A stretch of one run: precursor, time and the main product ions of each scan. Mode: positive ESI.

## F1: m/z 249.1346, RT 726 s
83.0495  100;
111.0445  26;
93.0693  23;
119.0848  19;
149.0943  19;
121.0997  16;
85.0665  14;
107.0846  14;
79.0544  14;
151.0766  12;
105.0717  12;
67.0527  11;
121.0640  10;
95.0493  9

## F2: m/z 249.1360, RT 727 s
83.0497  100;
111.0441  34;
85.0643  18;
93.0696  17;
149.0973  16;
121.1010  16;
105.0687  15;
119.0877  14;
151.0771  12;
95.0500  10;
107.0851  10;
121.0614  9;
95.0833  8;
79.0550  8

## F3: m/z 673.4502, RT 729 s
301.2178  100;
255.2147  28;
302.2197  18;
283.2041  17;
273.2179  8;
163.1473  7;
161.1271  7;
256.2113  7;
303.2224  7;
245.1484  7;
121.1044  6;
319.2298  5;
81.0692  5;
119.1026  5

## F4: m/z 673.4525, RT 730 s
301.2155  100;
255.2116  26;
302.2200  23;
256.2205  9;
283.2057  9;
273.2234  8;
81.0684  8;
149.1373  7;
177.1689  5;
161.1315  5;
175.1369  5;
207.1325  5;
163.1583  5;
284.2061  5

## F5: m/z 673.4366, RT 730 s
301.2150  100;
255.2142  40;
302.2165  15;
283.2041  15;
161.1383  10;
159.1153  9;
245.1526  9;
256.2210  8;
163.1453  7;
107.0941  7;
283.2815  7;
149.1396  6;
273.2240  6;
265.2332  6

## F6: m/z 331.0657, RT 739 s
316.0573  100;
317.0580  17;
81.0688  9;
163.0870  8;
112.0860  7;
317.1111  7;
147.1190  7;
123.1169  7;
177.0912  6;
119.0793  6;
215.1252  6;
297.1940  5

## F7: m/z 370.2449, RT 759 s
119.0850  100;
81.0685  77;
159.1181  60;
105.0691  59;
107.0863  51;
121.1010  48;
95.0845  46;
145.1003  38;
255.2073  33;
93.0705  31;
157.1032  29;
131.0849  27;
161.1371  26;
79.0542  25

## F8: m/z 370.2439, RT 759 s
119.0862  100;
159.1165  79;
81.0709  63;
105.0702  63;
95.0852  56;
157.1016  50;
161.1294  50;
255.2107  49;
145.1007  46;
107.0855  37;
93.0708  36;
131.0846  34;
121.1010  32;
133.1035  27

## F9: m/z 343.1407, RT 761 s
95.0865  100;
213.0924  85;
215.0726  76;
325.1417  70;
251.1428  70;
297.1445  63;
279.1342  55;
241.0819  41;
69.0676  40;
199.0753  39;
243.0652  37;
227.0842  30;
195.0779  29;
173.0621  27

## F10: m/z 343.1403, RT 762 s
251.1435  100;
95.0860  94;
213.0903  88;
325.1410  73;
215.0679  68;
297.1486  54;
241.0856  42;
279.1340  42;
69.0702  39;
173.0573  37;
187.0764  36;
243.0618  36;
201.0561  35;
227.0785  35

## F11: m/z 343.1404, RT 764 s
95.0864  100;
251.1419  75;
215.0694  72;
325.1449  67;
213.0918  52;
241.0833  52;
297.1492  51;
279.1389  40;
69.0691  36;
243.0715  33;
199.0753  29;
173.0577  29;
195.0807  28;
187.0754  28

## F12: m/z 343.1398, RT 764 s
95.0854  100;
215.0688  80;
251.1406  65;
325.1384  64;
213.0925  55;
297.1476  52;
279.1414  47;
199.0747  43;
241.0875  41;
243.0666  35;
173.0605  29;
227.0726  28;
201.0566  27;
203.0670  22

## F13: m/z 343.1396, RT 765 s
251.1436  100;
95.0854  89;
325.1398  72;
213.0904  67;
215.0700  65;
279.1358  46;
227.0706  45;
241.0827  42;
201.0550  42;
199.0730  39;
297.1482  36;
187.0734  32;
243.0637  32;
269.1441  26

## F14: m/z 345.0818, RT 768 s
329.0641  100;
330.0712  92;
312.0604  74;
315.0464  47;
287.0501  41;
281.0425  36;
313.0653  30;
331.0768  27;
325.1530  23;
95.0883  21;
83.0828  20;
199.0711  20;
251.1325  18;
201.0657  15

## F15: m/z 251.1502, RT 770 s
111.0429  100;
149.0976  96;
93.0694  87;
121.1014  69;
85.0647  68;
105.0692  52;
79.0543  40;
97.0659  38;
121.0662  36;
151.0761  32;
131.0856  30;
95.0859  28;
91.0561  27;
81.0689  27

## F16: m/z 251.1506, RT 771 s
149.0968  100;
111.0458  81;
85.0641  70;
93.0704  64;
121.1015  60;
105.0704  58;
97.0651  45;
79.0535  38;
121.0657  34;
107.0846  30;
67.0538  29;
95.0841  28;
151.0765  21;
159.0791  16

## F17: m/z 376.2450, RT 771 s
302.1858  100;
292.2024  60;
293.1909  53;
209.1295  36;
303.1891  24;
358.2462  20;
218.1245  13;
275.1768  13;
294.1906  10;
191.1139  6;
208.1450  6;
210.1287  6;
219.1085  5;
359.2548  4

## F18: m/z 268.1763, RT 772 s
149.0967  100;
85.0637  74;
121.1022  63;
111.0444  37;
93.0700  37;
79.0532  27;
151.0771  22;
233.1536  18;
121.0654  17;
131.0832  17;
151.1080  17;
97.0648  16;
105.0674  14;
95.0875  13

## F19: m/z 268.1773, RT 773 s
85.0637  100;
149.0972  78;
121.1023  67;
93.0701  39;
111.0446  37;
151.0739  34;
105.0691  27;
97.0677  22;
121.0619  18;
233.1521  17;
107.0869  15;
191.1421  15;
57.0699  13;
79.0540  12

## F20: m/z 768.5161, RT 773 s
376.2605  100;
393.2845  72;
377.2646  26;
394.2890  25;
395.2781  10;
378.2586  5;
376.7064  4

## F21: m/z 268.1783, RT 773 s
149.0953  100;
85.0648  94;
121.1028  46;
111.0449  42;
93.0707  38;
95.0852  32;
79.0540  32;
105.0684  26;
151.0745  25;
107.0889  18;
131.0852  16;
191.1432  16;
81.0680  15;
97.0646  14

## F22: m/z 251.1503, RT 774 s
149.0959  100;
85.0649  84;
97.0651  82;
93.0707  81;
111.0436  72;
121.1015  58;
105.0709  54;
79.0544  44;
121.0639  41;
107.0843  34;
91.0541  34;
95.0119  30;
67.0543  29;
131.0856  25

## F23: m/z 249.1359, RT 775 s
95.0130  100;
83.0478  39;
147.0803  24;
149.0967  22;
93.0695  22;
121.1011  19;
111.0432  17;
97.0649  14;
79.0529  13;
105.0711  11;
81.0701  11;
151.0768  11;
107.0854  10;
85.0654  9

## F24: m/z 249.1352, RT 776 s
95.0128  100;
83.0480  39;
147.0814  24;
121.1010  10;
93.0697  7;
81.0706  7;
149.0951  7;
119.0881  6;
96.0155  6;
111.0429  6;
97.0653  5;
91.0530  5;
105.0691  5;
129.0700  5

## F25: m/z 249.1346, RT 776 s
95.0131  100;
83.0494  35;
147.0816  25;
119.0857  9;
121.1024  7;
96.0163  7;
129.0695  5;
93.0707  4;
148.0842  4;
79.0541  4;
105.0688  3;
149.0964  3;
91.0569  3;
81.0326  2

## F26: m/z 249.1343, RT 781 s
95.0126  100;
83.0488  42;
147.0802  23;
119.0855  7;
121.1026  7;
151.0755  5;
96.0154  5;
129.0699  4;
79.0545  4;
81.0696  3;
91.0546  3;
105.0696  3;
93.0700  2

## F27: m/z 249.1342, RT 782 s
95.0130  100;
83.0489  63;
147.0805  24;
151.0745  12;
121.0998  7;
79.0538  7;
119.0852  6;
96.0166  5;
129.0709  5;
93.0691  4;
84.0511  4;
148.0844  3;
91.0535  3;
109.0639  3

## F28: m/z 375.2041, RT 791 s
95.0484  100;
315.1926  59;
302.1865  53;
201.1261  52;
83.0516  48;
67.0537  29;
191.1482  25;
113.0958  24;
293.1794  22;
297.1939  21;
175.1432  20;
119.1060  19;
189.1228  18;
209.1287  18

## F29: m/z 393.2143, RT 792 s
376.2578  100;
377.2653  24;
201.1286  17;
191.1405  17;
133.0978  12;
175.1475  11;
237.1432  9;
297.1645  9;
219.1428  9;
95.0511  8;
173.1301  7;
119.0862  6;
209.1446  6;
378.2679  5

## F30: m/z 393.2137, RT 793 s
376.2593  100;
191.1440  56;
219.1358  41;
175.1471  40;
95.0486  38;
201.1264  38;
297.1696  37;
133.1002  36;
377.2587  27;
83.0482  19;
119.0844  16;
255.1583  16;
173.1399  15;
298.1710  14

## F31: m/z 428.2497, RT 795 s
201.1287  100;
297.1724  88;
113.0951  86;
191.1447  65;
219.1413  62;
95.0492  55;
375.2136  47;
315.1960  45;
133.1028  31;
175.1447  31;
255.1617  30;
119.0865  28;
237.1499  28;
269.1877  25

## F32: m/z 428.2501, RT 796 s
201.1264  100;
297.1750  57;
95.0493  49;
113.0954  44;
219.1389  43;
191.1419  40;
375.2152  34;
315.1943  31;
237.1486  30;
175.1487  30;
269.1880  21;
251.1635  16;
95.0855  15;
298.1772  15

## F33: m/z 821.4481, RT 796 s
375.2193  100;
297.1722  68;
393.2267  53;
333.2038  38;
315.1882  34;
113.0963  31;
298.1751  22;
309.1706  19;
376.2223  18;
175.1440  14;
394.2350  11;
357.2128  11;
323.1794  10;
255.1668  10

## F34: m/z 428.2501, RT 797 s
201.1263  100;
95.0503  83;
297.1795  79;
191.1431  76;
219.1384  56;
375.2198  50;
237.1485  43;
113.0967  40;
315.1992  30;
175.1493  29;
333.2057  29;
119.0863  27;
95.0855  25;
173.1362  24

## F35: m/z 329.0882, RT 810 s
268.0691  100;
296.0723  98;
314.0791  79;
95.0838  21;
109.0992  21;
315.0841  19;
119.0855  18;
229.0876  17;
297.0753  17;
313.1833  17;
296.1389  16;
92.0600  14;
263.1662  14;
299.1867  14

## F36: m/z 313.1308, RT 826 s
217.0507  100;
257.0800  40;
69.0685  38;
213.0567  33;
231.0634  32;
95.0862  32;
173.0590  29;
83.0119  29;
243.0650  28;
227.0676  28;
203.0818  26;
253.1200  22;
159.0436  19;
218.0487  17

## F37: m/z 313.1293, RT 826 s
217.0488  100;
257.0800  32;
173.0604  30;
69.0702  30;
243.0650  29;
83.0114  26;
95.0854  23;
231.0666  23;
239.0701  22;
227.0712  19;
159.0434  18;
295.1397  15;
219.0671  14;
245.0827  13

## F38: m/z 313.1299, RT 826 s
217.0491  100;
257.0799  37;
69.0688  24;
239.0683  24;
231.0686  24;
173.0597  23;
213.0558  23;
218.0514  22;
227.0735  22;
159.0461  19;
95.0877  19;
83.0120  19;
253.1311  15;
243.0634  13

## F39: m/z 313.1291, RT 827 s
217.0490  100;
231.0604  47;
83.0110  32;
69.0687  31;
243.0602  31;
173.0622  29;
239.0715  25;
159.0444  25;
213.0524  24;
257.0881  24;
95.0850  22;
295.1284  17;
227.0727  17;
229.0850  15

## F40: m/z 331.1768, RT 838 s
109.1004  100;
81.0722  18;
229.0834  17;
67.0542  16;
205.0933  16;
187.0786  13;
313.1853  13;
110.1022  12;
217.0845  8;
159.0782  8;
231.1002  8;
83.0880  7;
301.1842  7;
215.1416  7

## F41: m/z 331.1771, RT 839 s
109.1010  100;
205.0876  16;
313.1779  16;
110.1034  13;
67.0542  10;
81.0715  10;
185.0972  10;
243.1027  9;
229.0877  8;
161.1299  7;
217.0927  7;
231.0980  7;
314.1776  7;
193.0873  6

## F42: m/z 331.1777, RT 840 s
109.1008  100;
67.0534  24;
205.0857  15;
313.1855  15;
229.0824  14;
187.0756  11;
110.1059  11;
243.0982  10;
81.0697  9;
301.1806  8;
105.0683  8;
159.0794  8;
95.0861  7;
69.0701  7

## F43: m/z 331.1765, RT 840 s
109.1014  100;
205.0836  20;
229.0865  13;
67.0542  12;
110.1035  10;
313.1801  10;
243.1021  8;
187.0792  8;
81.0704  7;
159.0824  6;
314.1786  5;
197.0925  5;
225.0922  5;
217.0901  4

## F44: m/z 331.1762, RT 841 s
109.1010  100;
205.0872  18;
67.0534  15;
313.1809  14;
229.0857  11;
187.0750  10;
243.0988  9;
110.1052  9;
231.1003  8;
83.0868  8;
211.1080  6;
81.0710  6;
95.0864  6;
217.0864  5

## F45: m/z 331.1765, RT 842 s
109.1011  100;
205.0858  19;
313.1786  15;
67.0541  15;
229.0874  14;
243.0952  11;
81.0685  10;
217.0838  9;
110.1046  8;
187.0761  7;
261.1128  7;
239.1081  5;
159.0785  5;
225.0951  5

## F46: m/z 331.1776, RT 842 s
109.1009  100;
67.0537  17;
205.0866  14;
313.1793  12;
229.0855  10;
243.1028  7;
81.0689  7;
159.0807  7;
110.1039  7;
187.0789  6;
231.0989  5;
217.0878  5;
95.0871  5;
69.0706  4

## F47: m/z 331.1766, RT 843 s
109.1015  100;
313.1775  15;
205.0838  14;
67.0543  13;
229.0858  13;
110.1037  12;
187.0773  11;
231.0965  8;
81.0697  8;
228.0785  7;
243.1033  6;
257.1114  5;
230.0914  5;
159.0831  5

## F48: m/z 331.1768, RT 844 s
109.1017  100;
313.1820  16;
205.0855  14;
67.0542  14;
81.0696  12;
187.0744  11;
243.1083  9;
110.1033  8;
159.0808  8;
229.0882  7;
95.0864  6;
193.0834  6;
217.0854  5;
314.1824  5

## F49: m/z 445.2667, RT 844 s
161.1330  100;
85.0648  86;
105.0709  62;
179.1440  33;
121.1016  23;
269.2247  21;
109.1006  16;
95.0844  12;
159.1205  11;
81.0723  11;
147.1134  11;
106.0734  10;
133.1034  10;
171.0616  10

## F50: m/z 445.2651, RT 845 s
85.0644  100;
105.0697  98;
161.1327  91;
179.1423  47;
121.1023  25;
81.0693  24;
109.1003  20;
269.2246  18;
119.0850  15;
162.1360  15;
147.1146  14;
107.0865  14;
95.0857  10;
175.1477  10

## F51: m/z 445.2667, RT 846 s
85.0642  100;
161.1328  94;
105.0691  77;
269.2234  41;
179.1415  33;
119.0841  27;
121.1009  19;
109.1030  17;
162.1350  15;
147.1154  12;
106.0751  10;
81.0713  8;
95.0838  8;
135.1210  8

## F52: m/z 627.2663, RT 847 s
153.0761  100;
175.0669  64

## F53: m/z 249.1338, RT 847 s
95.0125  100;
99.0448  26;
121.1025  24;
85.0633  17;
165.0906  15;
93.0682  15;
147.0801  9;
83.0484  8;
81.0706  7;
167.0659  7;
119.0852  6;
109.0638  5;
91.0572  5;
123.0782  5

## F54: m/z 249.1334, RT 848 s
95.0132  100;
85.0640  25;
121.1009  22;
99.0446  19;
83.0484  10;
165.0954  10;
93.0687  9;
147.0820  8;
96.0146  6;
129.0700  5;
81.0706  5;
105.0715  5;
71.0498  4;
79.0565  4

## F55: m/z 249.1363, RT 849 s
95.0134  100;
85.0641  29;
99.0436  28;
121.1013  21;
165.0916  13;
83.0497  13;
93.0684  12;
96.0153  9;
147.0828  6;
105.0695  5;
119.0865  4;
71.0452  4;
81.0335  4;
107.0479  3

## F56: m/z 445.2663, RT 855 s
161.1313  100;
85.0645  73;
105.0700  70;
179.1463  27;
107.0858  22;
109.1002  22;
269.2292  21;
162.1333  16;
119.0844  15;
121.1026  14;
147.1177  13;
93.0707  9;
86.0709  8;
270.2351  8

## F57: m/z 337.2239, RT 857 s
161.1333  100;
121.1015  86;
81.0702  56;
105.0698  53;
119.0838  42;
95.0848  41;
93.0709  36;
179.1413  27;
159.1142  26;
215.1393  20;
85.0665  19;
107.0866  18;
135.1164  16;
187.1452  16

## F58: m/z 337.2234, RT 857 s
161.1319  100;
121.1005  87;
105.0709  72;
81.0691  47;
95.0847  35;
93.0702  33;
119.0853  33;
85.0647  30;
159.1162  29;
135.1172  24;
179.1454  20;
107.0862  19;
187.1508  18;
145.1040  18

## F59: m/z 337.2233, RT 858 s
161.1328  100;
121.1007  86;
105.0695  75;
81.0693  45;
95.0864  41;
85.0644  31;
119.0860  29;
179.1413  25;
135.1179  25;
93.0698  24;
159.1157  21;
215.1416  14;
113.0967  14;
187.1504  13

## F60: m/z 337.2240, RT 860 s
161.1326  100;
121.1011  83;
105.0697  63;
85.0654  36;
81.0697  36;
93.0686  34;
95.0858  32;
119.0848  29;
179.1436  23;
135.1162  20;
159.1169  19;
215.1427  17;
113.0966  16;
162.1361  15

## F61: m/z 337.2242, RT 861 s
161.1324  100;
121.1012  93;
105.0697  64;
81.0696  46;
93.0694  37;
159.1154  34;
119.0856  30;
95.0856  30;
113.0949  28;
85.0644  26;
179.1397  26;
135.1167  22;
107.0859  19;
187.1458  15

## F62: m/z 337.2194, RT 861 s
161.1321  100;
105.0690  77;
121.1010  67;
81.0698  40;
119.0855  30;
85.0643  27;
95.0864  26;
159.1161  26;
179.1436  22;
135.1170  20;
93.0684  20;
113.0948  18;
107.0876  14;
162.1369  13

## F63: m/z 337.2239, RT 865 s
161.1329  100;
105.0704  76;
121.0999  71;
81.0704  42;
179.1411  35;
119.0858  32;
85.0654  32;
95.0852  29;
159.1168  29;
93.0709  26;
113.0961  23;
135.1166  21;
162.1375  17;
123.1173  16

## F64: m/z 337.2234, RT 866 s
161.1324  100;
105.0700  74;
121.1012  72;
81.0696  35;
119.0852  35;
95.0863  31;
85.0647  31;
159.1161  23;
93.0704  22;
135.1171  20;
179.1438  18;
113.0967  16;
107.0868  16;
162.1355  14

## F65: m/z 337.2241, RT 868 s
161.1337  100;
105.0697  77;
121.1013  66;
81.0698  49;
95.0846  39;
85.0650  37;
119.0853  27;
179.1429  25;
93.0699  20;
113.0961  20;
159.1170  20;
135.1164  18;
141.0905  14;
187.1472  14

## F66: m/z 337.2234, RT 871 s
161.1328  100;
121.1011  79;
105.0701  69;
81.0693  43;
85.0640  33;
119.0858  30;
95.0852  25;
93.0706  24;
159.1165  22;
179.1445  21;
113.0956  19;
107.0853  18;
135.1181  17;
123.1149  15

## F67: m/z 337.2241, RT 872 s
161.1323  100;
121.1018  93;
105.0704  67;
81.0695  43;
85.0649  37;
119.0857  32;
179.1428  27;
95.0857  27;
159.1172  24;
93.0704  23;
135.1172  22;
113.0956  20;
162.1366  17;
107.0858  16

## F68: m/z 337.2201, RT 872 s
161.1333  100;
121.1010  82;
105.0699  73;
81.0696  35;
119.0870  29;
85.0654  29;
93.0693  28;
95.0853  26;
159.1164  22;
135.1159  20;
179.1424  19;
113.0957  19;
123.1166  16;
215.1448  15

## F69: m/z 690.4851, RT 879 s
337.2351  100;
338.2405  17;
319.2238  13;
301.2190  4;
301.2737  3;
339.3445  3;
187.1314  3;
339.2550  3;
321.2476  2;
320.2249  2;
339.2044  2;
223.1283  2

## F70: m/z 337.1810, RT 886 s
83.0484  100;
121.1020  45;
161.1323  43;
105.0707  39;
85.0641  32;
81.0713  22;
95.0867  22;
119.0859  21;
159.1145  15;
179.1387  15;
133.1016  11;
123.1398  11;
99.0840  10;
123.1206  10

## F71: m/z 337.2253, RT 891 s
161.1333  100;
121.1012  98;
105.0711  73;
85.0637  62;
81.0690  47;
179.1411  40;
119.0867  34;
95.0833  33;
159.1203  33;
93.0686  20;
83.0497  20;
135.1154  20;
162.1357  19;
113.0968  19

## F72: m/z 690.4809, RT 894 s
337.2396  100;
338.2422  26;
319.2277  11;
337.3535  6;
339.2537  6;
334.1808  4;
161.1319  4;
516.8059  4;
141.1132  3;
301.2080  3

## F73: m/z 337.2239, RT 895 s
161.1311  100;
105.0698  88;
121.1017  59;
81.0703  58;
85.0648  43;
95.0850  36;
179.1430  30;
159.1159  26;
113.0954  25;
119.0839  24;
135.1187  23;
93.0695  19;
107.0840  17;
187.1504  16

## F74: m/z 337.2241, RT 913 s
161.1315  100;
105.0682  92;
85.0644  56;
119.0862  49;
121.1009  48;
95.0879  39;
179.1443  28;
81.0703  27;
162.1335  21;
135.1168  19;
123.0792  17;
159.1218  17;
107.0853  17;
123.1139  17

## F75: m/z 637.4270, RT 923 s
301.2178  100;
255.2070  44;
245.1539  40;
283.2014  38;
302.2190  34;
163.1467  19;
231.1394  16;
179.1021  13;
284.2013  13;
233.1529  12;
219.1349  11;
149.1358  11;
109.0991  11;
123.1211  10

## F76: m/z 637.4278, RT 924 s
301.2152  100;
255.2110  39;
245.1541  30;
283.2057  29;
302.2207  25;
231.1385  16;
219.1382  13;
119.0855  12;
159.1155  10;
81.0700  8;
163.1460  8;
256.2200  8;
199.1455  8;
303.2342  8

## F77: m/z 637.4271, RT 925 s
301.2144  100;
255.2097  40;
245.1533  37;
283.2067  31;
302.2202  20;
163.1496  13;
233.1524  12;
149.1329  12;
81.0696  9;
109.1008  9;
119.0858  8;
137.1347  8;
95.0829  8;
256.2159  8

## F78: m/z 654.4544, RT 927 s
301.2154  100;
302.2189  24;
255.2157  21;
283.2072  19;
245.1533  13;
319.2259  9;
256.2162  8;
233.1581  8;
219.1512  7;
159.1142  6;
119.0854  5;
303.2551  4;
123.1167  4;
149.1363  4

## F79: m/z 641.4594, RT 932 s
303.2312  100;
257.2266  31;
285.2202  24;
304.2352  21;
161.1326  19;
149.1321  7;
121.1014  6;
81.0694  6;
95.0849  6;
258.2307  6;
286.2250  5;
135.1175  5;
159.1171  4;
201.1624  4

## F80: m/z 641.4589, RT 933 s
303.2309  100;
257.2263  31;
285.2214  25;
304.2349  21;
161.1323  19;
258.2283  7;
121.1008  6;
149.1330  5;
286.2240  5;
159.1169  5;
81.0697  5;
119.0856  5;
95.0866  4;
135.1169  4

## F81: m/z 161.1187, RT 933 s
105.0696  100;
91.0544  55;
119.0867  37;
79.0544  33;
81.0699  22;
93.0694  19;
77.0369  16;
131.0846  13;
117.0717  12;
115.0527  12;
106.0712  10;
107.0850  10;
129.0715  9;
92.0591  9

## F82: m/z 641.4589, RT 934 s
303.2310  100;
257.2259  31;
285.2208  24;
304.2342  20;
161.1324  18;
258.2287  6;
159.1172  6;
121.1014  6;
135.1167  6;
149.1322  6;
81.0695  5;
286.2240  5;
95.0858  4;
119.0861  4

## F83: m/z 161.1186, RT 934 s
105.0708  100;
91.0534  60;
119.0847  42;
79.0540  39;
81.0688  32;
131.0851  28;
93.0708  26;
77.0375  23;
117.0719  15;
107.0844  13;
129.0706  13;
103.0536  11;
132.0912  10;
130.0775  9

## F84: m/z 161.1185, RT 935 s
105.0705  100;
119.0846  50;
131.0834  37;
91.0551  36;
79.0524  34;
81.0700  28;
93.0700  21;
117.0707  19;
107.0856  13;
77.0368  13;
144.0919  13;
133.1039  11;
106.0715  11;
130.0792  10

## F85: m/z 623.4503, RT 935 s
303.2303  100;
257.2244  50;
285.2212  34;
161.1298  31;
304.2333  23;
121.1033  12;
81.0682  12;
149.1343  12;
258.2337  12;
286.2222  10;
109.1021  10;
119.0798  9;
135.1149  8;
175.1436  8

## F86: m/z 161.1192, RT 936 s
105.0701  100;
91.0541  50;
119.0861  31;
79.0536  30;
81.0684  29;
77.0385  24;
117.0688  18;
129.0690  17;
93.0689  16;
131.0865  15;
133.1030  14;
103.0520  13;
145.1036  12;
116.0610  9

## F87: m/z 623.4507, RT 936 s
303.2300  100;
257.2260  35;
285.2233  22;
304.2350  18;
119.0859  16;
161.1318  14;
123.1160  11;
286.2202  9;
135.1167  8;
193.1559  7;
247.1637  7;
163.1460  7;
267.2857  6;
95.0871  5

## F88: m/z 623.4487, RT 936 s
303.2332  100;
257.2297  42;
285.2231  39;
161.1332  28;
304.2366  22;
135.1216  13;
109.0994  13;
123.1175  11;
121.1078  9;
258.2282  9;
119.0854  9;
233.1557  9;
275.2321  8;
305.2487  8

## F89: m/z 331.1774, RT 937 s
109.1019  100;
247.0995  28;
67.0533  24;
229.0901  21;
205.0845  19;
313.1859  18;
231.1007  18;
159.0732  15;
187.0708  12;
243.0974  11;
301.1762  11;
95.0872  10;
81.0688  9;
185.0887  9

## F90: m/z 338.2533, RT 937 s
81.0704  100;
161.1331  86;
121.1004  77;
95.0860  63;
119.0862  63;
159.1174  52;
105.0699  51;
107.0854  47;
93.0693  44;
135.1172  42;
109.1021  42;
123.1168  41;
257.2281  35;
201.1631  28

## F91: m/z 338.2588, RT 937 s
81.0699  100;
161.1324  88;
121.1021  70;
95.0851  70;
109.1009  62;
159.1180  60;
93.0686  52;
105.0687  47;
119.0863  47;
257.2253  46;
135.1167  43;
145.1003  35;
123.1182  34;
285.2196  32

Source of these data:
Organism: Eremophila forrestii
Instrument: micrOTOF-Q II
Study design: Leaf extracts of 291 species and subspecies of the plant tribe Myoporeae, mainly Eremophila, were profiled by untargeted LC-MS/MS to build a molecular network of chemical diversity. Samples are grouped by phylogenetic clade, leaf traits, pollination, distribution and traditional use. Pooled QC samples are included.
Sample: phylogenetic clade: h10; material: leaf extract; setting: eremean
Project: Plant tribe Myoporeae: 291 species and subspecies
